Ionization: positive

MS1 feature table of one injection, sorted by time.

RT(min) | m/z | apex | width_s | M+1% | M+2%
16.62 | 609.605 | 3.6e1 | 8 | - | -
16.62 | 563.515 | 3.6e1 | 6 | - | -
16.62 | 644.606 | 3.5e1 | 6 | - | -
16.62 | 526.531 | 3.0e1 | 4 | - | -
16.62 | 641.575 | 2.8e1 | 5 | - | -
16.62 | 112.089 | 2.5e1 | 4 | - | -
16.62 | 625.628 | 2.4e1 | 4 | - | -
16.62 | 663.652 | 2.1e1 | 6 | - | -
16.62 | 646.616 | 4.4e1 | 8 | - | -
16.62 | 445.316 | 3.1e1 | 6 | - | -
16.62 | 357.256 | 2.7e1 | 3 | - | -
16.62 | 599.517 | 2.6e1 | 5 | - | -
16.62 | 327.252 | 2.3e1 | 5 | - | -
16.63 | 676.664 | 3.7e1 | 9 | - | -
16.63 | 605.580 | 3.2e1 | 7 | - | -
16.63 | 600.528 | 2.9e1 | 4 | - | -
16.63 | 547.490 | 1.9e1 | 4 | - | -
16.63 | 331.205 | 1.4e1 | 6 | - | -
16.63 | 483.459 | 1.0e1 | 7 | - | -
16.64 | 538.525 | 5.0e1 | 11 | - | -
16.64 | 619.577 | 3.8e1 | 13 | - | -
16.64 | 524.517 | 3.6e1 | 4 | - | -
16.64 | 536.502 | 3.3e1 | 5 | - | -
16.64 | 546.495 | 2.8e1 | 14 | - | -
16.64 | 629.557 | 2.5e1 | 6 | - | -
16.64 | 102.085 | 2.2e1 | 4 | - | -
16.64 | 658.521 | 1.7e1 | 4 | - | -
16.64 | 463.390 | 1.5e1 | 3 | - | -
16.65 | 648.630 | 4.6e1 | 9 | - | -
16.65 | 146.982 | 3.6e1 | 9 | - | -
16.65 | 385.287 | 3.4e1 | 5 | - | -
16.65 | 615.555 | 3.3e1 | 7 | - | -
16.65 | 399.309 | 2.9e1 | 3 | - | -
16.65 | 601.530 | 2.7e1 | 7 | - | -
16.65 | 640.643 | 2.7e1 | 4 | - | -
16.65 | 684.642 | 2.3e1 | 4 | - | -
16.65 | 701.637 | 2.0e1 | 5 | - | -
16.65 | 611.618 | 1.9e1 | 4 | - | -
16.66 | 582.590 | 5.1e1 | 6 | - | -
16.66 | 650.650 | 4.6e1 | 4 | - | -
16.66 | 602.550 | 4.6e1 | 20 | - | -
16.66 | 560.504 | 2.9e1 | 12 | - | -
16.66 | 313.232 | 2.7e1 | 8 | - | -
16.66 | 556.567 | 2.2e1 | 8 | - | -
16.66 | 532.479 | 2.1e1 | 7 | - | -
16.66 | 273.168 | 2.0e1 | 7 | - | -
16.66 | 705.666 | 1.6e1 | 5 | - | -
16.66 | 452.406 | 1.5e1 | 4 | - | -
16.67 | 562.532 | 4.6e1 | 7 | - | -
16.67 | 650.660 | 3.7e1 | 6 | - | -
16.67 | 623.609 | 2.9e1 | 5 | - | -
16.67 | 599.503 | 2.0e1 | 3 | - | -
16.67 | 143.961 | 1.1e1 | 8 | - | -
16.68 | 550.519 | 4.6e1 | 4 | - | -
16.68 | 357.263 | 4.3e1 | 13 | - | -
16.68 | 588.537 | 3.9e1 | 2 | - | -
16.68 | 535.491 | 2.4e1 | 5 | - | -
16.68 | 102.090 | 1.9e1 | 4 | - | -
16.68 | 694.464 | 1.5e1 | 7 | - | -
16.68 | 791.570 | 8.1e0 | 4 | - | -
16.68 | 564.544 | 5.4e1 | 11 | - | -
16.68 | 441.348 | 2.8e1 | 4 | - | -
16.68 | 397.335 | 1.7e1 | 3 | - | -
16.68 | 482.470 | 1.6e1 | 6 | - | -
16.69 | 573.488 | 3.4e1 | 5 | - | -
16.69 | 380.336 | 1.9e1 | 12 | - | -
16.69 | 505.447 | 1.3e1 | 5 | - | -
16.69 | 305.157 | 1.0e1 | 6 | - | -
16.70 | 660.628 | 4.4e1 | 5 | - | -
16.70 | 565.537 | 4.3e1 | 13 | - | -
16.70 | 579.552 | 3.9e1 | 10 | - | -
16.70 | 643.586 | 2.5e1 | 6 | - | -
16.70 | 437.347 | 2.5e1 | 3 | - | -
16.71 | 563.515 | 2.7e1 | 4 | - | -
16.72 | 567.568 | 3.2e1 | 5 | - | -
16.72 | 560.515 | 2.5e1 | 4 | - | -
16.72 | 410.343 | 1.5e1 | 3 | - | -
16.72 | 459.320 | 1.3e1 | 4 | - | -
16.73 | 636.630 | 4.7e1 | 5 | - | -
16.73 | 406.325 | 3.0e1 | 5 | - | -
16.73 | 543.455 | 2.2e1 | 4 | - | -
16.73 | 102.094 | 1.9e1 | 3 | - | -
16.73 | 518.456 | 1.8e1 | 8 | - | -
16.73 | 529.405 | 1.7e1 | 3 | - | -
16.74 | 522.497 | 3.6e1 | 4 | - | -
16.74 | 524.519 | 3.0e1 | 2 | - | -
16.74 | 649.629 | 2.6e1 | 4 | - | -
16.74 | 136.022 | 1.9e1 | 9 | - | -
16.74 | 554.561 | 5.0e1 | 23 | - | -
16.74 | 616.570 | 4.3e1 | 10 | - | -
16.74 | 621.609 | 3.7e1 | 2 | - | -
16.74 | 629.554 | 2.6e1 | 4 | - | -
16.74 | 512.509 | 2.4e1 | 10 | - | -
16.74 | 489.346 | 2.4e1 | 4 | - | -
16.74 | 507.463 | 2.1e1 | 4 | - | -
16.74 | 619.453 | 1.4e1 | 4 | - | -
16.74 | 492.450 | 1.1e1 | 8 | - | -
16.74 | 243.884 | 1.0e1 | 4 | - | -
16.74 | 479.424 | 8.1e0 | 3 | - | -
16.75 | 574.530 | 3.7e1 | 4 | - | -
16.75 | 652.666 | 3.5e1 | 3 | - | -
16.75 | 512.520 | 2.5e1 | 4 | - | -
16.75 | 598.602 | 1.9e1 | 4 | - | -
16.76 | 624.199 | 4.5e1 | 7 | - | -
16.76 | 595.583 | 3.7e1 | 8 | - | -
16.76 | 445.315 | 3.2e1 | 6 | - | -
16.76 | 589.541 | 3.2e1 | 13 | - | -
16.76 | 617.567 | 3.0e1 | 3 | - | -
16.76 | 537.507 | 2.8e1 | 2 | - | -
16.76 | 525.505 | 2.5e1 | 5 | - | -
16.76 | 656.606 | 2.3e1 | 4 | - | -
16.77 | 664.657 | 4.1e1 | 11 | - | -
16.77 | 625.194 | 3.3e1 | 6 | - | -
16.77 | 508.479 | 2.9e1 | 5 | - | -
16.77 | 654.618 | 2.8e1 | 5 | - | -
16.77 | 657.604 | 2.1e1 | 6 | - | -
16.77 | 625.639 | 1.6e1 | 4 | - | -
16.78 | 676.667 | 3.6e1 | 5 | - | -
16.78 | 534.492 | 2.5e1 | 6 | - | -
16.78 | 613.183 | 1.7e1 | 5 | - | -
16.78 | 519.464 | 1.7e1 | 7 | - | -
16.78 | 171.153 | 1.0e1 | 5 | - | -
16.79 | 406.333 | 3.6e1 | 3 | - | -
16.79 | 146.986 | 2.9e1 | 3 | - | -
16.79 | 482.415 | 2.6e1 | 5 | - | -
16.79 | 584.493 | 2.5e1 | 9 | - | -
16.79 | 663.456 | 2.3e1 | 5 | - | -
16.79 | 518.465 | 1.6e1 | 5 | - | -
16.79 | 357.259 | 4.5e1 | 12 | - | -
16.79 | 401.284 | 4.1e1 | 6 | - | -
16.79 | 548.517 | 3.1e1 | 7 | - | -
16.79 | 612.170 | 3.0e1 | 4 | - | -
16.79 | 546.489 | 2.5e1 | 3 | - | -
16.80 | 616.562 | 5.2e1 | 4 | - | -
16.80 | 111.020 | 2.6e1 | 8 | - | -
16.80 | 341.271 | 2.6e1 | 3 | - | -
16.80 | 521.478 | 2.3e1 | 5 | - | -
16.80 | 484.370 | 1.6e1 | 3 | - | -
16.80 | 459.341 | 1.5e1 | 5 | - | -
16.80 | 422.380 | 9.8e0 | 4 | - | -
16.81 | 609.612 | 3.5e1 | 5 | - | -
16.81 | 551.526 | 3.5e1 | 19 | - | -
16.81 | 510.499 | 2.9e1 | 6 | - | -
16.81 | 103.961 | 2.5e1 | 4 | - | -
16.81 | 733.536 | 1.8e1 | 6 | - | -
16.81 | 493.435 | 1.2e1 | 4 | - | -
16.81 | 591.380 | 1.1e1 | 4 | - | -
16.82 | 660.635 | 4.8e1 | 5 | - | -
16.82 | 588.531 | 3.8e1 | 9 | - | -
16.82 | 313.238 | 3.4e1 | 23 | - | -
16.82 | 629.578 | 2.7e1 | 7 | - | -
16.82 | 657.587 | 2.2e1 | 5 | - | -
16.82 | 556.576 | 2.1e1 | 3 | - | -
16.82 | 526.425 | 2.0e1 | 6 | - | -
16.82 | 571.615 | 1.1e1 | 4 | - | -
16.83 | 672.639 | 3.8e1 | 4 | - | -
16.83 | 599.536 | 2.7e1 | 5 | - | -
16.83 | 651.652 | 2.7e1 | 6 | - | -
16.83 | 494.455 | 2.2e1 | 5 | - | -
16.83 | 670.626 | 2.0e1 | 5 | - | -
16.83 | 668.582 | 2.0e1 | 4 | - | -
16.83 | 747.552 | 1.8e1 | 3 | - | -
16.83 | 528.546 | 1.7e1 | 4 | - | -
16.83 | 124.087 | 1.5e1 | 6 | - | -
16.83 | 279.154 | 1.4e1 | 4 | - | -
16.84 | 596.610 | 5.3e1 | 7 | - | -
16.84 | 674.649 | 4.1e1 | 18 | - | -
16.84 | 581.569 | 3.9e1 | 6 | - | -
16.84 | 567.555 | 3.5e1 | 5 | - | -
16.84 | 686.639 | 3.2e1 | 8 | - | -
16.84 | 577.549 | 2.4e1 | 4 | - | -
16.84 | 507.458 | 2.3e1 | 8 | - | -
16.84 | 617.556 | 3.4e1 | 6 | - | -
16.84 | 112.086 | 2.3e1 | 5 | - | -
16.84 | 751.505 | 2.2e1 | 4 | - | -
16.85 | 550.527 | 4.4e1 | 7 | - | -
16.85 | 658.618 | 4.4e1 | 5 | - | -
16.85 | 589.531 | 3.6e1 | 8 | - | -
16.85 | 707.494 | 2.5e1 | 6 | - | -
16.85 | 103.957 | 2.0e1 | 8 | - | -
16.85 | 591.391 | 1.3e1 | 5 | - | -
16.86 | 638.657 | 4.4e1 | 9 | - | -
16.86 | 623.605 | 3.8e1 | 4 | - | -
16.86 | 520.479 | 3.2e1 | 9 | - | -
16.86 | 559.487 | 2.2e1 | 4 | - | -
16.86 | 708.504 | 2.2e1 | 6 | - | -
16.86 | 558.499 | 2.1e1 | 6 | - | -
16.86 | 273.166 | 2.1e1 | 4 | - | -
16.86 | 528.420 | 1.9e1 | 5 | - | -
16.86 | 366.314 | 1.7e1 | 11 | - | -
16.86 | 732.748 | 1.4e1 | 5 | - | -
16.86 | 565.431 | 9.8e0 | 5 | - | -
16.87 | 182.194 | 5.0e1 | 4 | - | -
16.87 | 588.545 | 3.8e1 | 8 | - | -
16.88 | 646.610 | 5.1e1 | 3 | - | -
16.89 | 556.585 | 2.1e1 | 7 | - | -
16.89 | 452.393 | 1.8e1 | 5 | - | -
16.90 | 602.565 | 4.6e1 | 4 | - | -
16.90 | 547.486 | 2.7e1 | 10 | - | -
16.90 | 487.361 | 2.5e1 | 9 | - | -
